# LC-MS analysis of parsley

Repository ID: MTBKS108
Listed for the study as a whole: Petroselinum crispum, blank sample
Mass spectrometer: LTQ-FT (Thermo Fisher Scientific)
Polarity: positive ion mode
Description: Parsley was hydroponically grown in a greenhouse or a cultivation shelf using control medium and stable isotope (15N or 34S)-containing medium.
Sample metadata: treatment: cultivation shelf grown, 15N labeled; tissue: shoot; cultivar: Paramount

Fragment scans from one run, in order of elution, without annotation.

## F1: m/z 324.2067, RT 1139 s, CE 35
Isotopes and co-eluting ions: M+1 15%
m/z	RA
268.1641	100

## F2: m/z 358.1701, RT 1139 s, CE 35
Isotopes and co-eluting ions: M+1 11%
m/z	RA
258.7435	11
271.1422	17
288.9077	20
294.1749	29
296.0591	22
296.9684	14
324.2070	26
325.0046	90
341.3697	25
342.8395	100

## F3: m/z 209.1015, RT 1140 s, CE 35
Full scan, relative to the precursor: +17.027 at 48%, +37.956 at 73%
m/z	RA
125.0756	5
144.9404	9
149.0898	8
153.1378	5
162.9377	100
167.0183	9
168.0200	17
181.1539	18
191.0822	69
193.0288	8

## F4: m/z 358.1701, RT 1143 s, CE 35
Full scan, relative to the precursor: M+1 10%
m/z	RA
114.9691	9
208.9145	10
258.7279	36
294.3088	24
294.9700	100

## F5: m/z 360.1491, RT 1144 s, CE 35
m/z	RA
258.8183	14
271.2498	11
288.9382	17
294.2067	44
296.9257	20
306.8596	14
324.1595	14
324.9555	100
342.2335	11
342.8872	85

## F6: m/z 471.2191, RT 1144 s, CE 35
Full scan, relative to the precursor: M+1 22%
m/z	RA
264.1428	13
324.0255	10
352.1274	9
367.9852	100
368.7447	14
380.2329	9
395.1570	21
405.7103	7
424.8377	7
426.2422	23

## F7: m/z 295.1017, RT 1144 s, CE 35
m/z	RA
114.9614	77
133.0342	28
145.0028	46
205.0139	62
214.0943	49
228.0756	85
249.0142	47
259.1302	68
271.3136	78
277.1157	100

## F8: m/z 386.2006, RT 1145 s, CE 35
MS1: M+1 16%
m/z	RA
259.1977	27
282.1204	29
295.1180	40
296.8017	20
324.3406	18
338.3391	16
340.3318	100
358.2138	22
368.0915	86
376.4140	31

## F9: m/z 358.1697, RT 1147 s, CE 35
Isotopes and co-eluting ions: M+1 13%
m/z	RA
114.9618	6
208.9609	7
257.9099	4
258.8205	30
294.8485	100
339.9632	7
340.6920	46

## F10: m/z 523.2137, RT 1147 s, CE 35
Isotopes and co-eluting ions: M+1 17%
m/z	RA
165.0670	22
183.0047	100

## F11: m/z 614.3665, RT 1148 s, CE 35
m/z	RA
341.9029	75
343.9949	60
438.1353	47
494.2190	40
521.9851	34
543.0113	35
550.0566	31
559.4212	61
589.6161	100
596.0884	41

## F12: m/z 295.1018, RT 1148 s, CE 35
m/z	RA
114.9518	72
132.9586	30
145.0235	29
205.0045	63
214.1391	48
228.1226	100
249.0911	39
259.0517	75
271.1790	40
277.0879	74
